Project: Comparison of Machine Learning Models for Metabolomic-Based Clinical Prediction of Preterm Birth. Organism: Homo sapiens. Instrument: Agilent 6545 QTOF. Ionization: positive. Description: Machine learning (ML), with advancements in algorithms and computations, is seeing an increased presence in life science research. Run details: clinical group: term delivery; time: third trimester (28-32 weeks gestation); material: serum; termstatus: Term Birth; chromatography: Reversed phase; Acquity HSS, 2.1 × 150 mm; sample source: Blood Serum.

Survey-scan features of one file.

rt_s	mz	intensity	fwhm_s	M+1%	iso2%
597	177.080	1.0e3	3	-	-
597	236.095	9.0e2	4	-	-
597	651.409	7.9e2	14	-	-
597	718.529	7.0e2	8	-	-
597	619.304	6.5e2	2	-	-
597	275.160	5.6e2	4	-	-
597	274.180	3.5e3	4	19	-
597	400.125	2.4e3	3	21	29
597	197.593	1.4e3	5	27	-
597	368.218	1.3e3	4	26	-
597	337.176	1.0e3	3	-	-
597	513.326	9.1e2	11	-	-
597	359.158	5.3e2	3	-	-
597	349.168	2.6e3	3	38	-
597	421.745	1.2e3	4	58	-
597	350.167	9.9e2	3	37	-
597	641.287	8.4e2	3	35	56
597	253.143	5.5e2	5	-	-
598	489.338	4.1e3	7	27	-
598	206.101	3.6e3	5	25	-
598	332.137	2.2e3	3	-	-
598	724.488	1.7e3	11	23	-
598	449.148	1.6e3	5	29	-
598	410.147	9.5e2	5	-	-
598	165.054	8.5e2	5	-	-
598	435.134	8.4e2	4	-	-
598	482.752	8.1e2	3	65	-
598	451.265	6.7e2	4	-	-
598	334.135	6.6e2	4	-	-
598	452.124	5.8e2	4	-	-
598	408.121	5.4e2	5	-	-
598	194.593	3.8e3	4	28	-
598	218.106	1.3e3	4	-	-
598	203.107	9.4e2	5	-	-
598	639.385	7.3e2	4	40	-
598	568.336	5.4e2	4	-	-
598	332.221	3.3e3	4	20	-
598	215.106	3.3e3	5	-	-
598	670.315	1.8e3	3	33	-
598	546.353	1.4e3	4	30	-
598	142.976	1.3e3	18	-	-
598	297.239	1.1e3	4	-	-
598	269.138	7.2e2	4	-	-
598	221.116	6.9e2	5	-	-
598	310.668	5.3e2	4	-	-
599	393.158	3.6e3	4	18	-
599	328.178	3.4e3	4	37	-
599	249.184	3.1e3	5	18	-
599	107.966	9.0e2	17	-	-
599	165.075	8.0e2	5	-	-
599	333.201	6.6e2	8	-	-
599	370.257	2.3e3	4	21	-
599	101.950	1.6e3	18	-	-
599	359.218	1.1e3	4	-	-
599	215.608	9.3e2	5	-	-
599	570.354	6.2e2	5	47	-
600	487.832	1.4e3	12	-	-
600	209.117	6.7e2	5	-	-
600	319.184	5.4e2	5	-	-
600	629.396	1.4e3	10	64	-
600	351.213	8.8e2	6	-	-
601	269.208	1.2e3	8	-	-
601	305.208	1.1e3	15	-	-
601	157.083	9.5e2	19	-	-
601	400.721	9.1e2	3	-	-
601	351.182	8.9e2	3	-	-
601	277.215	8.7e2	4	-	-
601	651.911	6.5e2	13	-	-
601	335.218	5.7e2	10	-	-
601	176.096	6.6e2	3	-	-
601	295.225	8.1e2	4	-	-
601	357.200	8.1e2	4	-	-
602	476.273	2.5e3	4	22	-
602	495.291	8.5e2	3	-	-
602	488.334	7.7e2	11	-	-
602	479.319	7.4e2	13	-	-
602	246.623	9.8e2	4	33	-
603	680.462	1.8e3	11	-	-
603	607.383	1.8e3	12	-	-
603	674.502	6.3e2	9	-	-
603	491.313	9.3e2	12	-	-
603	327.192	2.3e3	5	-	-
603	261.182	8.7e2	8	-	-
603	466.321	6.9e2	12	-	-
604	429.142	6.6e2	4	-	-
604	504.308	5.4e2	4	-	-
604	202.591	7.5e2	3	-	-
604	607.885	1.0e3	13	45	-
605	465.819	1.4e3	14	-	-
605	279.194	7.4e2	4	-	-
606	457.306	7.5e2	12	-	-
606	140.068	2.5e3	8	-	-
606	597.280	1.1e3	7	-	-
607	603.297	2.7e3	5	25	-
607	313.669	5.6e2	7	-	-
607	913.604	8.4e2	9	41	-
607	962.591	7.4e2	3	49	-
607	534.292	5.5e2	5	-	-
607	586.307	3.1e3	4	26	-
607	297.146	2.4e3	6	41	-
607	991.670	1.6e3	3	44	15
607	765.986	1.4e3	3	72	-
607	580.291	1.3e3	6	32	-
607	524.299	1.0e3	4	53	-
607	298.144	9.3e2	7	-	-
607	276.632	9.2e2	6	-	-
607	296.145	7.7e2	6	-	-
607	526.301	6.0e2	5	59	-
607	595.255	5.4e2	6	-	-
608	618.245	6.0e2	5	-	-
608	269.643	5.9e2	4	-	-
608	295.642	7.9e2	6	-	-
608	445.312	9.2e2	7	-	-
608	299.160	5.5e2	4	-	-
609	292.654	1.8e3	6	-	-
609	98.984	1.5e3	4	-	-
609	540.318	1.2e3	5	36	-
609	267.172	3.2e3	4	18	-
609	312.229	8.7e2	4	-	-
610	585.370	2.2e3	14	60	-
610	582.892	6.8e2	16	-	-
610	329.207	7.9e2	12	-	-
611	869.578	1.2e3	10	-	-
611	293.156	6.2e2	6	-	-
612	435.293	6.7e2	12	-	-
612	663.427	5.6e2	8	-	-
612	870.581	5.5e2	12	-	-
612	443.806	1.4e3	12	58	-
612	630.477	5.6e2	10	-	-
612	636.436	1.5e3	10	26	-
613	369.098	1.6e3	3	-	-
614	371.095	1.0e3	3	-	-
614	563.357	3.5e3	12	55	-
614	343.223	2.2e3	4	22	-
614	392.174	5.3e2	4	-	-
614	564.360	9.0e2	11	-	-
614	561.381	6.0e2	13	-	-
615	319.223	2.1e3	6	-	-
615	544.336	1.6e3	5	-	-
615	446.786	2.4e3	13	-	-
615	280.654	1.6e3	5	32	-
616	345.166	1.1e3	4	-	-
617	541.845	2.3e3	13	-	-
617	825.553	1.9e3	11	40	-
617	287.197	1.2e3	4	24	-
618	424.772	2.4e3	11	-	-
618	431.313	6.2e2	4	-	-
618	204.138	1.5e3	4	-	-
618	421.793	9.9e2	12	-	-
618	560.879	9.2e2	12	-	-
618	347.254	5.9e2	8	-	-
618	293.207	6.6e2	11	-	-
619	541.344	4.1e3	13	-	-
619	259.631	8.0e2	5	-	-
619	680.431	6.0e2	14	83	-
620	538.866	1.3e3	12	59	-
620	530.352	6.8e2	11	50	-
620	409.767	5.3e2	9	-	-
620	502.289	1.4e3	4	23	-
621	198.601	1.4e3	4	29	-
621	658.417	1.0e3	11	-	-
621	139.987	5.7e2	7	-	-
621	542.346	8.0e2	13	-	-
621	297.240	6.6e2	7	-	-
621	157.575	1.2e3	4	-	-
621	207.588	7.6e2	3	-	-
621	295.169	5.9e2	3	-	-
621	460.277	5.9e2	4	-	-
622	438.296	1.6e3	4	27	-
622	291.160	1.5e3	3	32	-
622	221.117	7.4e2	4	-	-
622	639.384	6.3e2	3	-	-
622	291.090	5.4e2	4	-	-
622	399.174	2.9e3	4	19	-
622	393.157	1.8e3	3	17	-
622	410.147	1.2e3	3	-	-
622	795.541	1.1e3	8	45	-
622	225.091	6.0e2	5	-	-
623	416.164	2.3e3	4	16	-
623	328.178	1.8e3	3	44	-
623	224.093	1.3e3	3	45	-
623	347.182	1.1e3	4	-	-
623	409.265	1.0e3	9	-	-
623	203.580	9.5e2	4	-	-
623	215.106	6.8e2	3	-	-
623	249.184	2.0e3	4	18	-
623	333.145	1.9e3	4	23	-
623	354.262	7.3e2	7	-	-
623	658.919	6.5e2	13	-	-
623	516.853	1.3e3	11	-	-
624	513.340	1.3e3	4	29	-
624	575.315	7.8e2	4	-	-
624	294.138	5.5e2	4	-	-
624	402.258	3.4e3	12	-	-
624	285.153	2.8e3	4	30	-
624	548.377	2.4e3	3	27	-
624	569.299	1.3e3	3	32	-
624	636.404	1.3e3	14	32	-
624	365.134	1.1e3	3	-	-
625	517.354	7.2e2	13	-	-
